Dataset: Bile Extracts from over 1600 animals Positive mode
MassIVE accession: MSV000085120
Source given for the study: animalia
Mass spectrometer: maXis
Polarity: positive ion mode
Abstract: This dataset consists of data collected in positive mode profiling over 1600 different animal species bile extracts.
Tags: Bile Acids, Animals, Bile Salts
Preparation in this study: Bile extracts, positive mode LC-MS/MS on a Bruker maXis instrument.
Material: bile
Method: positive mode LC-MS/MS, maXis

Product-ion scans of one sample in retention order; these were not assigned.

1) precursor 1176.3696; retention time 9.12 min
146.9827 22
184.0729 100
599.5052 11
723.4899 19
760.5751 15
782.5628 59
783.5641 35
808.5818 12
832.5772 33
833.5991 17

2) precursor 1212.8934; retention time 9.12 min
184.0700 15
723.5058 12
756.5603 16
773.5118 17
782.5590 100
783.5806 21
784.5482 12
808.5970 14
832.5930 92
833.5831 43

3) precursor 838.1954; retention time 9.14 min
146.9815 14
184.0721 100
185.0747 7
357.0643 4
650.5297 4
651.5217 9
723.4932 4
782.5576 10
834.5862 5
838.1972 28

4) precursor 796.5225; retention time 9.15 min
146.9817 24
164.0094 4
167.9770 6
184.0721 100
185.0750 5
599.4929 6
625.5009 4
782.5621 5
796.5197 29

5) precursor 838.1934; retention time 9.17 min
146.9823 17
184.0722 100
299.0632 6
357.0695 7
651.5250 8
723.4941 6
775.5181 6
782.5633 11
834.5898 6
838.1992 45

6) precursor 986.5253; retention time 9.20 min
146.9828 30
577.5306 13
599.4977 21
600.5093 17
723.4889 29
724.4731 16
782.5663 100
783.5674 46
784.5812 19
850.5504 9

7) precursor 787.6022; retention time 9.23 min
146.9817 24
184.0726 100
185.0757 7
578.5212 7
579.5236 4
600.5033 11
601.5071 6
724.4919 7
783.5773 7
784.5719 5

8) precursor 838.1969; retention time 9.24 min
146.9820 10
184.0728 100
239.0948 11
299.0594 12
301.0570 9
355.0665 11
356.0646 9
357.0670 14
782.5662 8
838.1978 97

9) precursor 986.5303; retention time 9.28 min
146.9812 43
577.5259 8
599.4979 20
600.5012 9
723.4923 37
724.4845 16
782.5707 100
783.5559 43
784.5750 20
858.5949 10

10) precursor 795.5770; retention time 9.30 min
146.9816 16
184.0734 100
651.5180 6
653.5366 7
723.5001 7
735.4883 7
760.5798 7
782.5593 12
783.5623 8
792.5594 6

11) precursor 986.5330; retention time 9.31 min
146.9818 39
184.0756 9
599.5012 18
600.4882 8
723.4195 9
723.4952 34
724.5096 11
782.5659 100
783.5724 35
784.5756 12

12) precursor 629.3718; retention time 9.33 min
121.1062 4
218.9220 6
627.5137 6
627.6152 4
629.3660 100

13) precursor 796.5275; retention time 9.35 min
146.9832 31
164.0078 7
167.9824 13
184.0722 100
185.0773 6
185.9895 6
599.5001 8
723.4913 6
757.5158 8
796.5171 30

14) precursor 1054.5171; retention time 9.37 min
146.9827 21
599.4910 14
600.5048 10
649.5128 10
723.4924 29
724.5065 16
782.5677 100
783.5719 55
784.5779 23
832.5869 15

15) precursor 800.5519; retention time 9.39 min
120.9665 19
146.9786 19
164.0072 45
167.9776 17
184.0737 100
621.4811 19
757.4836 21
758.4908 16
797.5383 27
798.5217 16

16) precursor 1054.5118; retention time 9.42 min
146.9807 29
599.4919 19
723.4870 38
724.4942 15
782.5577 100
783.5685 61
796.4908 10
832.5556 11
833.5950 12
850.5499 11

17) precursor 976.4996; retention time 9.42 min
146.9802 44
164.9924 14
184.0692 15
599.4931 21
723.4939 64
724.4939 25
782.5679 100
783.5367 34
783.5844 37
784.5668 17

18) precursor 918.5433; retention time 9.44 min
146.9818 79
577.5045 13
599.4984 33
600.4597 7
600.5068 18
723.4930 37
724.5065 17
782.5677 100
783.5714 48
784.5694 13

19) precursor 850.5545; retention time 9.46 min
146.9815 91
577.5202 30
578.5216 11
599.5024 60
600.4962 18
723.4905 61
724.4817 20
782.5700 100
783.5706 44
784.5793 12

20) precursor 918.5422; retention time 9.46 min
146.9814 73
577.5237 18
578.5284 13
599.4995 48
600.5034 14
723.4949 60
724.4861 25
782.5667 100
783.5685 46
784.5734 22

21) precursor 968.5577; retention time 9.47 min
146.9819 39
649.5103 46
773.5071 42
774.5114 17
782.5609 32
783.5697 27
832.5799 100
833.5170 16
833.5938 46
839.1950 14

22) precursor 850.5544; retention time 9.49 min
146.9817 100
577.5168 20
578.5175 14
599.5009 44
600.4991 19
723.4907 49
724.5046 21
782.5735 89
783.5754 39
784.5715 12

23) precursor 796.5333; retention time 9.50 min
146.9823 42
164.0080 15
167.9794 25
184.0745 100
185.0825 10
185.9891 10
270.9711 8
649.5195 8
794.5842 10
796.5252 52

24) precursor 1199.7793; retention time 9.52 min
782.5674 3
783.5906 2
832.6002 2
841.4338 1
921.6069 2
1197.5927 1
1197.7103 6
1197.7548 7
1198.2542 1
1199.7792 100

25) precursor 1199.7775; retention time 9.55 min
563.2399 3
723.4761 3
782.5200 4
782.5782 7
783.5699 5
808.5738 3
809.6015 3
832.5819 7
858.5966 3
1199.7794 100

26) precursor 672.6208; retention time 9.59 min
158.9655 4
206.8992 4
216.9208 6
218.9214 3
312.2896 4
669.5153 3
669.5566 5
672.6242 100

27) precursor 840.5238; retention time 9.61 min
146.9812 92
184.0691 100
226.9558 20
577.5115 16
599.5086 22
723.4957 38
782.5697 85
783.5707 29
837.1960 34
838.1963 38

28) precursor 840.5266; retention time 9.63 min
146.9837 82
184.0725 100
599.4995 38
723.4971 60
724.5001 24
782.5549 83
783.5737 38
837.1526 22
837.2155 32
838.1898 37

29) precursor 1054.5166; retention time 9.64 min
146.9834 11
599.5037 15
600.4996 12
723.4972 22
724.4566 13
724.4969 13
782.5670 100
783.5778 48
784.5795 13
858.6200 11

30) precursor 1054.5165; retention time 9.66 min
146.9775 21
226.9484 11
270.9731 9
599.4997 12
723.4760 33
725.5072 12
782.5679 100
783.5723 46
784.5672 18
833.5864 9

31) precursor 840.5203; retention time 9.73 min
146.9801 54
184.0731 100
226.9507 24
577.5131 15
599.4985 23
600.4999 11
723.4839 29
782.5699 43
783.5611 24
838.1988 15

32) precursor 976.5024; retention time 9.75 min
146.9813 34
577.5121 13
599.4830 28
723.4297 13
723.4933 31
773.5038 13
782.5622 100
783.5717 52
784.6037 15
833.5882 15

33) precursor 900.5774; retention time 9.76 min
146.9814 65
226.9484 28
649.5150 89
650.5016 38
773.5068 68
774.4816 27
774.5242 24
782.5615 23
832.5893 100
833.5930 43

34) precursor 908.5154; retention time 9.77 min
146.9783 50
200.9483 13
226.9512 40
599.4926 22
600.5036 13
723.4911 36
724.4622 18
724.5144 18
782.5651 100
783.5682 33

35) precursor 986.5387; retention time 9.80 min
146.9828 37
577.4824 10
577.5081 9
599.5021 16
723.4918 24
782.4469 17
782.5652 100
783.5799 41
784.5821 13
850.5434 9

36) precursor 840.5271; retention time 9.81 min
146.9802 73
184.0741 100
226.9481 38
599.4978 32
600.5116 12
723.5030 29
724.5168 11
782.5702 45
783.5756 27
838.1983 12

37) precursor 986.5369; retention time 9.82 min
146.9840 49
270.9675 8
577.5027 7
599.4983 22
723.4938 32
724.4989 15
782.5692 100
783.4486 7
783.5670 43
784.5643 12

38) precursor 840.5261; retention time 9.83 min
146.9807 76
184.0738 100
226.9510 18
430.9137 15
599.4976 25
600.4974 16
723.4733 25
724.4896 26
782.5615 48
783.5469 21

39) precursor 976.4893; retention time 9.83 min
146.9799 35
226.9470 15
362.9219 20
599.5003 31
723.5023 27
724.4943 13
725.5062 12
782.5699 100
783.5673 44
784.5815 19

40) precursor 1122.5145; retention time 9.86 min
146.9784 25
158.9640 10
723.4866 24
782.5660 100
783.5021 11
783.5798 45
832.5833 16
850.5764 15
851.5713 12
859.5865 12

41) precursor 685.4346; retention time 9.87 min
685.1555 1
685.4345 100

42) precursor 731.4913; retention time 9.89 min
184.0732 44
685.4431 6
686.4372 75
687.3072 7
687.4435 100
688.4478 24
689.4459 6

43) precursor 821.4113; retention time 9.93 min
146.9785 13
156.1418 6
157.0851 5
184.0743 12
216.9187 7
226.9516 8
685.4319 100
686.4375 59
687.4337 9
756.5625 5

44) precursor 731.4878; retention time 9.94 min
124.9983 4
184.0722 88
685.4281 6
686.2557 5
686.4374 76
687.3031 13
687.4444 100
688.4393 22

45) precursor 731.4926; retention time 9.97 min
184.0030 5
184.0735 100
226.9510 10
685.4282 5
686.4312 41
687.3109 6
687.4408 53
688.4423 17
728.6559 6

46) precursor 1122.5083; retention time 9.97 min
146.9740 9
685.4316 9
723.4884 13
724.4828 9
782.5680 100
783.5736 32
784.5818 13
833.5228 8
850.5688 13
858.5994 15

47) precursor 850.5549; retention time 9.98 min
146.9820 100
226.9431 10
577.5187 28
599.5030 53
600.5018 15
723.4950 61
724.4918 30
782.5666 99
783.5711 49
784.5755 12

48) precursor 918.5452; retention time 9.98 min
146.9815 66
257.1365 14
577.5196 18
599.5052 42
600.5021 24
723.4953 48
724.4894 20
782.5663 100
783.5720 49
784.5776 17

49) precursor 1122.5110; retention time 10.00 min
146.9830 21
599.5009 15
723.5042 13
724.4783 14
782.4827 14
782.5601 100
783.5378 42
783.5762 55
784.5778 17
850.5389 15

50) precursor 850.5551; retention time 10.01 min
146.9821 100
577.5256 18
578.5179 10
599.4991 49
600.4985 19
723.4895 43
724.5041 19
782.5698 93
783.5696 44
784.5626 10

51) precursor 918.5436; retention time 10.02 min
146.9817 70
226.9536 12
577.5286 16
599.5035 40
600.5043 15
723.4945 37
724.4981 19
782.4543 11
782.5682 100
783.5717 52

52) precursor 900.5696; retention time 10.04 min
146.9804 99
226.9500 35
649.5187 62
650.5168 24
773.5139 50
774.5082 18
782.5684 34
832.5806 100
833.5795 49
834.5988 21

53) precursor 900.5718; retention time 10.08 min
146.9804 72
216.9221 26
226.9467 40
649.5136 54
650.5110 27
773.5090 56
774.4850 30
774.5152 28
832.5790 100
833.5883 60

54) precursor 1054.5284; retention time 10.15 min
146.9831 31
599.5060 13
723.4479 10
723.4988 23
724.5026 18
782.4485 16
782.5676 100
783.5457 40
784.5734 15
858.5870 13

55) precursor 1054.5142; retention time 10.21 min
146.9801 16
226.9427 9
599.5109 14
600.4828 8
723.5033 18
782.4335 9
782.5646 100
783.5771 46
784.5579 23
832.5583 11

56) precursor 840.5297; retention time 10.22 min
146.9794 31
158.9613 26
184.0739 90
226.9514 100
362.9206 28
430.9140 19
599.4952 21
723.5005 27
782.5140 22
782.5648 29

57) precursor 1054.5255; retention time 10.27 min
146.9809 21
270.9713 11
599.5062 12
600.5060 9
723.4960 25
724.5035 13
782.5651 100
783.5301 27
783.5793 35
784.5704 21

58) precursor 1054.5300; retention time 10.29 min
146.9824 23
226.9473 14
577.5026 9
599.4934 9
723.4942 16
724.4723 12
782.5714 100
783.4948 12
783.5731 46
784.5779 8

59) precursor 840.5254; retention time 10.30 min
146.9800 31
184.0721 86
226.9519 100
294.9298 14
362.9227 25
430.9156 20
577.5195 16
723.4857 15
782.5665 41
783.5751 16

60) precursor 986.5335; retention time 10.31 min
146.9819 40
226.9504 22
599.5006 33
723.4904 34
724.4887 33
782.4415 12
782.4830 25
782.5682 100
783.5825 50
784.5668 21

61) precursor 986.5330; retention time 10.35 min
146.9810 36
216.9246 10
226.9508 15
270.9752 11
599.4847 18
723.4913 32
724.5162 13
782.4677 14
782.5674 100
783.5666 64

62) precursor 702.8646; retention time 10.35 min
158.9617 31
184.0739 20
216.9026 5
226.9043 7
226.9514 100
227.9500 9
294.9262 6
311.2542 11
311.2745 15
362.9085 10

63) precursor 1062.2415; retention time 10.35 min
146.9838 29
226.9512 100
299.0615 50
355.0705 74
357.0656 47
371.1015 37
372.1101 35
373.0933 40
431.0934 28
782.5729 46

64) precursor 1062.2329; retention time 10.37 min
146.9858 12
226.9534 27
355.0664 34
356.0685 21
357.0538 16
359.0319 12
371.1154 13
782.5695 28
858.5959 12
1062.2428 100

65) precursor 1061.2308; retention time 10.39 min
226.9495 13
355.0697 29
356.0577 15
357.0695 11
359.0247 12
371.1007 17
372.1009 13
373.0879 11
782.5616 15
1061.2357 100

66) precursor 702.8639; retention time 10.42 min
158.9626 20
184.0676 7
226.9497 100
227.9549 7
311.2690 12
362.9015 7
362.9284 7
430.8975 4

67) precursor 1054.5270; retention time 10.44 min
226.9543 35
299.0634 50
355.0674 95
359.0279 38
371.0972 52
429.0832 32
445.1192 26
723.4849 29
782.5652 100
783.5681 58

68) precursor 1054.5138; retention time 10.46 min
226.9516 28
299.0578 36
355.0671 71
356.0670 28
359.0250 30
371.1016 54
429.0816 29
723.4839 23
782.5702 100
783.5659 46

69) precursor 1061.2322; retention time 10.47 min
299.0556 14
355.0658 26
357.0617 13
359.0301 14
361.0287 13
371.0897 18
373.0874 14
429.0895 15
782.5651 12
1061.2308 100

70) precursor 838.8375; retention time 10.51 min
146.9799 10
158.9646 10
184.0725 84
226.9493 100
362.9220 21
430.9152 21
599.4957 9
723.5012 11
782.5587 13
836.6695 9

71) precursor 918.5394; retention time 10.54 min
146.9820 100
226.9489 28
577.5236 15
599.5029 28
600.5072 10
723.4946 41
724.4997 25
782.5588 76
783.5685 40
784.5570 10

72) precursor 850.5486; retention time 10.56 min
146.9806 83
577.5211 15
578.5159 10
599.4970 46
600.4949 25
723.4931 42
724.4915 24
782.5639 100
783.5691 54
784.5681 15

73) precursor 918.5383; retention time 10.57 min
146.9803 74
158.9591 14
226.9459 17
577.5196 20
599.4943 51
723.4951 41
724.4974 25
782.5635 100
783.5632 39
784.5742 15

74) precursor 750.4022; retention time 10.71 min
158.9593 5
164.0099 5
216.9207 6
226.9505 9
270.9686 8
693.3440 5
709.3799 100
710.3804 49
711.3730 57
712.3728 20

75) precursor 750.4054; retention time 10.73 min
134.9989 8
216.9148 8
226.9491 8
270.9763 10
709.2617 12
709.3776 100
710.3817 60
711.3804 62
712.3846 22
713.3850 7

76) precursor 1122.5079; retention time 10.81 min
226.9507 17
362.9194 10
430.8858 11
599.4973 10
782.5672 100
783.5397 31
783.5764 38
784.5786 16
833.6109 10
850.5529 13

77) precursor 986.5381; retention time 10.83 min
146.9818 35
226.9510 19
577.5295 11
599.4987 24
723.4908 28
724.4962 17
782.5677 100
783.5048 16
783.5732 61
784.5713 13

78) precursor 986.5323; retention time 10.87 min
146.9821 34
226.9491 24
577.5116 8
599.4894 17
723.4490 9
723.5071 15
724.4843 11
782.5670 100
783.5695 47
784.5729 13

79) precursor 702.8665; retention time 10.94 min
158.9601 21
184.0710 5
226.9506 100
227.9616 8
294.9363 9
311.2207 5
311.2413 5
311.2721 7
362.9199 14
430.9108 5

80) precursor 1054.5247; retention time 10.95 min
146.9820 20
226.9444 31
430.9145 14
577.5205 11
599.4847 10
723.4938 42
724.4705 11
782.4515 13
782.5627 100
783.5739 47

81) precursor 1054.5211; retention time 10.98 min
146.9838 8
226.9499 20
599.4665 7
599.5084 13
723.4812 19
782.2937 8
782.5668 100
783.5638 35
784.5670 15
833.5753 7

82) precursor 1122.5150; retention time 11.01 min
146.9799 11
226.9529 26
362.9252 12
723.4998 15
724.5042 15
782.5649 100
783.5859 45
784.5682 29
808.5792 14
850.5579 11

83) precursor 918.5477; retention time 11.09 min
146.9816 49
226.9482 21
270.9819 11
599.4342 11
599.5118 33
600.5112 22
723.4927 33
724.5038 13
782.5660 100
783.5771 46

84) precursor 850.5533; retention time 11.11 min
146.9803 93
226.9468 22
577.5077 25
599.5012 59
600.4894 25
723.4902 74
724.4930 21
782.4640 13
782.5632 100
783.5599 57

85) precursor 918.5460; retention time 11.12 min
146.9813 52
226.9489 30
577.5116 16
599.4975 39
600.4969 15
723.4893 43
724.4958 26
782.5712 100
783.5667 37
784.5721 16

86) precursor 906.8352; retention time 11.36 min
135.0026 6
146.9841 13
158.9639 5
226.9534 100
294.9376 19
362.9277 38
430.9020 21
498.9064 7
599.4976 7
782.5733 6

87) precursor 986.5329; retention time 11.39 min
146.9817 41
226.9510 21
362.9247 10
599.5037 15
600.5169 12
723.4894 28
724.4949 21
782.5713 100
783.5692 29
784.5790 18

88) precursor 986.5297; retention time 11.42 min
146.9799 32
226.9501 16
270.9731 12
599.5060 23
600.4965 13
723.4894 39
724.4944 26
782.5668 100
783.5690 47
784.5687 20

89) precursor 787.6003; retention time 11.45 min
146.9810 17
158.9687 6
184.0729 100
226.9517 18
312.0439 7
600.4932 7
724.4749 6
725.4986 7
783.5658 16
784.5682 18

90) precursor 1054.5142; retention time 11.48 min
146.9808 35
226.9398 17
599.4998 21
723.4661 25
723.5061 25
724.5062 17
782.4180 11
782.5509 100
783.5729 57
784.5831 13

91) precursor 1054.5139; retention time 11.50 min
146.9846 21
226.9492 21
599.4498 9
599.4947 16
723.4937 24
782.4263 10
782.5654 100
783.5661 53
784.5650 19
918.5500 9

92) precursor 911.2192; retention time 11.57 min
167.0567 19
225.0434 18
226.9513 21
239.0942 36
299.0603 29
355.0648 35
356.0669 19
359.0235 29
429.0915 19
911.2137 100

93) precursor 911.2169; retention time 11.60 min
239.0933 22
299.0606 19
355.0685 18
356.0695 15
357.0664 15
359.0241 14
361.0229 13
430.0878 14
431.0863 14
911.2181 100

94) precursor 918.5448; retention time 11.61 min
146.9816 74
226.9517 27
599.4943 49
600.5049 28
723.4913 38
782.5667 100
783.5716 54
914.2136 40
915.2082 78
916.2134 43

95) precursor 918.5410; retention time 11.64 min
146.9819 51
577.5247 23
599.4961 30
723.4883 36
724.4977 19
782.5701 100
783.5675 49
914.2078 56
915.2164 48
916.2190 40

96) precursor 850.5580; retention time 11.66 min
146.9800 71
226.9499 32
577.5181 28
578.5271 16
599.4964 52
723.4952 54
724.4824 23
782.5649 100
783.5718 39
784.5774 16

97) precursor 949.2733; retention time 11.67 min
146.9803 28
225.0455 50
226.9503 38
239.0921 89
299.0569 69
355.0663 100
356.0658 41
359.0324 63
429.0842 83
431.0866 26

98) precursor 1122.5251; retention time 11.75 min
146.9833 15
226.9471 17
599.5029 16
723.4987 12
782.5695 100
783.5050 12
783.5829 42
784.5919 14
808.5936 14
850.5554 13

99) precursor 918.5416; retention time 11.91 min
146.9821 73
226.9470 27
599.4913 34
723.4937 35
724.4858 18
782.5702 100
783.5746 46
914.2119 15
915.2031 21
916.2109 17

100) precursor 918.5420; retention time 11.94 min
146.9820 67
226.9490 20
577.5154 14
599.4957 26
600.5024 25
723.4916 45
724.4852 23
782.4875 26
782.5679 100
783.5690 32
